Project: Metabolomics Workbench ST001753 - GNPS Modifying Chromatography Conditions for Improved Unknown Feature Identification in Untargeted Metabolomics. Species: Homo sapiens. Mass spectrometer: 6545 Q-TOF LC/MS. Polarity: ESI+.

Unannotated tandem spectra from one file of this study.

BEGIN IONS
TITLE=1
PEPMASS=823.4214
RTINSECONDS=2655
82.944 10
84.042 8
238.114 9
419.243 11
464.214 11
655.326 17
691.621 10
700.612 15
714.346 10
747.602 14
754.862 9
777.513 9
803.897 14
806.910 12
816.774 16
817.731 13
819.609 16
823.419 100
END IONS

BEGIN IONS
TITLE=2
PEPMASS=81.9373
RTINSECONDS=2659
41.039 100
42.043 75
53.039 62
54.042 35
67.042 31
80.051 87
END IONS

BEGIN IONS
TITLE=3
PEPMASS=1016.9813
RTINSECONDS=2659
98.059 1
110.071 1
263.134 1
345.149 1
400.190 2
402.201 1
650.809 1
664.807 1
700.830 1
819.874 2
842.394 1
885.908 1
886.900 1
901.677 1
924.566 1
930.439 1
1006.489 1
1016.977 100
END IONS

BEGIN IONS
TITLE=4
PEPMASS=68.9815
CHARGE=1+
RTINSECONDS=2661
40.987 59
41.040 100
42.033 12
END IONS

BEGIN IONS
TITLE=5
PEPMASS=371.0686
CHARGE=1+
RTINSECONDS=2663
59.049 4
69.032 3
69.069 7
95.085 5
97.100 4
100.956 9
171.077 4
185.094 11
216.992 9
235.062 5
237.035 5
243.011 11
243.027 11
245.028 100
246.028 9
269.042 4
273.031 8
286.052 12
END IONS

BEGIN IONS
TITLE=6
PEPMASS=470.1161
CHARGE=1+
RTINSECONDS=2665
95.082 11
109.064 14
131.047 11
176.077 16
177.029 16
185.096 42
240.022 100
240.090 16
242.040 20
258.034 13
286.027 25
294.206 36
299.137 14
324.149 9
349.090 9
394.979 9
410.246 19
411.104 14
END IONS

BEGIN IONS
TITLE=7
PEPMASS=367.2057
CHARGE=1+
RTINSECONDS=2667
59.049 5
185.095 23
241.029 100
242.033 9
246.033 6
367.206 18
END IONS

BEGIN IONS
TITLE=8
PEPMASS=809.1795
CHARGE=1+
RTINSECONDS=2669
411.997 5
495.108 5
534.078 4
535.096 8
559.087 5
569.137 21
569.230 4
570.127 5
578.087 10
578.984 5
579.029 12
579.090 100
580.039 6
582.247 50
583.254 11
789.583 9
791.255 9
791.869 5
END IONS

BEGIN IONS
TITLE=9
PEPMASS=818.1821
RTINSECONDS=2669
263.084 4
534.088 8
535.099 6
577.087 4
578.080 100
578.183 3
579.088 63
588.043 4
589.048 17
814.913 3
END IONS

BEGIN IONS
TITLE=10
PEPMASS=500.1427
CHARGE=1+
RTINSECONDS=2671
133.084 11
198.116 17
206.037 13
223.039 18
223.094 13
225.056 30
226.060 16
263.080 16
269.042 44
270.052 48
271.048 11
289.214 12
299.159 12
306.178 14
307.221 19
395.150 12
470.241 12
500.144 100
END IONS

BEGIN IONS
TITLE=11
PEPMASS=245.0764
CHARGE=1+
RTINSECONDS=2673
56.964 90
73.054 23
105.069 24
115.052 34
124.998 50
137.095 100
143.081 58
143.146 34
147.114 38
151.861 57
157.095 32
157.976 27
181.081 63
183.030 37
184.861 65
185.093 42
201.062 46
224.998 27
END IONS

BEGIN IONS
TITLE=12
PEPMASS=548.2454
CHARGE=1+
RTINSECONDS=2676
110.070 5
167.082 6
223.094 4
235.063 4
307.052 24
308.054 11
308.078 4
372.212 100
373.213 7
373.234 7
412.202 4
480.241 3
484.512 3
491.220 4
500.245 3
548.242 16
END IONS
